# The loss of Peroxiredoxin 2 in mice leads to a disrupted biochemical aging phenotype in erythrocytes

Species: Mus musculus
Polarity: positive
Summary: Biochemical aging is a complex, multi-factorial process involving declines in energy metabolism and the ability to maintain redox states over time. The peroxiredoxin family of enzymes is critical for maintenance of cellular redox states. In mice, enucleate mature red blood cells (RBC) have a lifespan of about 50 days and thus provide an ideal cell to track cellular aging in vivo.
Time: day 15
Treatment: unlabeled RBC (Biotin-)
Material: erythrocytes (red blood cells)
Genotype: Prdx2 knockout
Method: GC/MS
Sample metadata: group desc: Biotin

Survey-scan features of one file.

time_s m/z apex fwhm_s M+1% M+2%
182 184.4 2.8e6 2 - -
182 97.3 9.8e5 2 - -
182 129.0 1.4e6 2 - -
182 182.1 7.1e5 2 - -
182 180.3 5.8e5 2 - -
183 240.9 5.5e6 1 - -
183 255.1 9.9e5 1 - -
183 220.5 1.3e6 2 - -
184 221.1 9.0e7 1 21 10
184 205.1 6.0e6 1 - -
184 219.5 2.4e6 1 - -
184 218.7 2.1e6 1 - -
184 206.1 1.6e6 1 - -
184 95.0 1.5e6 1 - -
184 207.1 1.4e6 2 22 9
184 217.8 8.3e5 1 - -
184 225.1 4.9e5 1 - -
184 216.9 4.5e5 1 - -
187 130.1 4.1e6 1 - -
187 144.2 1.4e6 2 - -
188 129.2 4.1e5 1 - -
189 244.1 3.9e5 1 - -
189 151.1 6.6e5 1 - -
190 58.1 1.3e6 1 - -
191 147.1 8.4e6 1 17 7
191 153.0 5.2e6 1 17 -
191 155.0 1.9e6 1 13 6
191 66.1 9.6e5 1 - -
191 131.1 8.6e5 1 - -
191 181.1 8.1e5 1 16 -
191 146.2 7.7e5 1 - -
191 151.1 4.7e5 1 - -
191 152.1 4.4e5 2 - -
191 93.0 4.4e5 1 11 -
191 145.6 4.2e5 2 - -
191 183.1 3.8e5 1 16 -
191 117.1 3.1e5 1 - -
191 145.0 3.1e5 2 - -
192 116.1 4.8e5 1 - -
197 149.1 5.6e5 1 - -
198 56.1 1.1e6 1 - -
198 69.1 7.7e5 1 - -
198 144.2 5.0e5 1 - -
198 72.4 9.8e5 3 - -
199 89.1 4.9e5 2 13 7
201 143.1 5.4e5 1 - -
202 203.2 1.1e6 1 23 11
202 147.1 1.1e7 1 15 8
202 66.1 8.7e5 1 - -
202 146.1 7.7e5 1 - -
202 114.1 6.1e5 1 - -
202 145.2 4.9e5 1 - -
202 131.1 4.8e5 1 - -
203 101.1 7.2e6 1 - -
203 85.4 3.8e5 1 - -
204 58.1 9.7e6 1 - -
204 86.1 3.5e6 1 6 -
204 56.1 9.4e5 2 - -
204 57.1 6.7e5 2 - -
204 60.1 4.3e5 1 - -
204 54.1 3.4e5 2 - -
204 64.3 3.0e5 1 - -
205 73.0 3.1e7 1 12 25
205 70.1 2.3e7 1 6 17
205 144.1 1.4e7 1 11 5
205 159.1 8.9e6 1 14 4
205 116.1 5.9e6 1 12 4
205 102.1 5.1e6 1 12 5
205 69.1 3.7e6 1 - -
205 158.2 2.6e6 1 - -
205 59.1 1.9e6 1 - -
205 100.2 1.4e6 2 - -
205 68.1 1.2e6 1 - -
205 143.1 1.2e6 1 - -
205 142.1 9.5e5 1 - -
205 115.1 7.9e5 2 - -
205 61.1 7.0e5 1 10 -
205 131.1 6.2e5 1 17 -
205 157.4 6.0e5 1 - -
205 55.1 5.7e5 1 - -
207 59.1 6.7e5 1 - -
207 130.1 5.0e6 1 14 4
207 158.1 8.8e5 1 - -
207 146.7 5.9e5 2 - -
210 173.2 1.6e6 2 - -
210 174.1 2.5e7 1 18 7
210 100.0 2.3e7 1 9 4
210 73.0 1.9e7 1 8 -
210 59.1 6.4e6 1 8 3
210 86.1 3.7e6 1 13 5
210 130.1 1.7e6 1 - -
210 131.1 1.0e6 1 - -
210 189.2 9.6e5 1 - -
210 117.1 9.5e5 1 - -
210 58.1 9.0e5 1 - -
210 114.1 6.8e5 2 - -
210 116.1 5.6e5 1 - -
210 85.1 5.5e5 1 - -
210 172.1 4.9e5 2 - -
210 79.5 4.9e5 1 - -
210 190.3 3.3e5 1 - -
210 98.7 5.2e5 1 - -
211 56.1 1.6e7 1 4 -
211 71.1 7.1e6 1 - -
211 113.1 4.7e6 1 - -
211 70.1 2.5e6 1 - -
211 112.2 9.9e5 1 - -
211 54.1 7.5e5 1 - -
211 55.1 6.5e5 1 - -
212 163.1 1.7e6 1 20 13
213 171.1 5.1e6 1 20 -
213 170.5 7.9e5 1 - -
213 170.0 5.4e5 1 - -
213 78.1 5.1e5 1 - -
213 64.1 3.7e5 1 - -
213 72.0 3.4e6 2 - -
213 142.4 1.6e6 2 - -
213 156.9 1.2e6 1 - -
213 156.0 1.1e6 2 - -
213 101.2 8.6e5 1 - -
213 99.1 5.6e5 1 - -
213 68.1 3.5e5 1 - -
214 73.0 9.9e7 1 8 3
214 144.0 7.5e7 1 14 4
214 158.1 2.8e7 1 12 3
214 59.1 1.2e7 1 9 4
214 102.1 6.0e6 1 9 3
214 70.1 5.3e6 1 - -
214 100.1 4.8e6 1 - -
214 58.1 2.8e6 1 - -
214 98.1 2.6e6 1 - -
214 56.1 2.4e6 1 - -
214 57.1 2.4e6 1 - -
214 86.1 2.2e6 1 - -
214 114.1 1.8e6 1 - -
214 71.2 1.8e6 1 - -
214 55.1 1.6e6 1 - -
214 156.4 1.5e6 2 - -
214 84.1 1.2e6 1 - -
214 128.1 8.9e5 2 - -
214 64.6 8.4e5 1 - -
214 141.2 7.9e5 2 - -
214 173.2 7.8e5 2 17 5
214 69.0 7.8e5 2 - -
214 116.1 6.0e5 1 - -
214 85.1 5.5e5 1 - -
214 130.1 5.3e5 1 - -
214 115.2 5.2e5 1 - -
214 87.1 5.2e5 1 - -
214 53.2 3.5e5 1 - -
214 54.1 3.4e5 1 - -
214 129.1 3.2e5 1 - -
215 72.6 1.1e6 1 - -
219 75.0 9.7e5 4 - -
219 72.1 5.8e6 1 - -
219 87.1 3.7e6 1 7 -
219 58.1 3.4e6 1 - -
219 86.2 5.5e5 1 - -
220 74.1 9.8e5 2 - -
220 71.2 4.6e5 2 - -
220 55.1 4.0e5 2 - -
220 70.1 3.4e5 2 - -
220 56.1 3.2e5 2 - -
220 57.2 3.1e5 2 - -
220 73.0 8.5e6 2 - -
220 130.1 6.1e6 1 12 3
220 158.1 1.1e6 1 12 6
220 59.1 7.5e5 1 11 8
221 116.2 3.5e5 2 - -
222 282.1 6.5e5 1 - -
222 283.2 3.3e5 1 23 -
222 281.1 1.9e6 1 - -
223 221.1 9.4e6 1 23 13
223 133.0 9.7e5 1 8 8
223 263.2 9.6e5 1 - -
223 175.1 5.2e5 1 17 21
223 189.1 4.7e5 1 - -
223 71.6 4.6e5 2 - -
223 262.2 4.3e5 1 - -
223 219.8 3.5e5 2 - -
223 264.2 3.3e5 1 - -
223 131.1 3.1e5 1 - -
223 73.0 1.2e7 1 7 -
223 220.3 1.3e6 1 - -
223 205.2 9.0e5 1 - -
223 191.1 4.6e5 1 - -
223 219.1 3.3e5 1 - -
223 206.1 3.1e5 1 - -
233 86.1 1.4e6 1 8 -
233 69.0 5.9e5 1 - -
233 183.1 4.9e5 1 6 5
233 126.0 4.8e5 1 11 -
233 206.7 4.2e5 2 - -
233 58.1 5.7e6 1 6 -
233 72.1 1.9e6 1 - -
233 115.1 1.1e6 2 12 -
233 56.1 5.9e5 1 - -
233 57.1 3.2e5 2 - -
233 100.1 3.3e5 1 - -
234 105.1 3.5e5 1 14 -
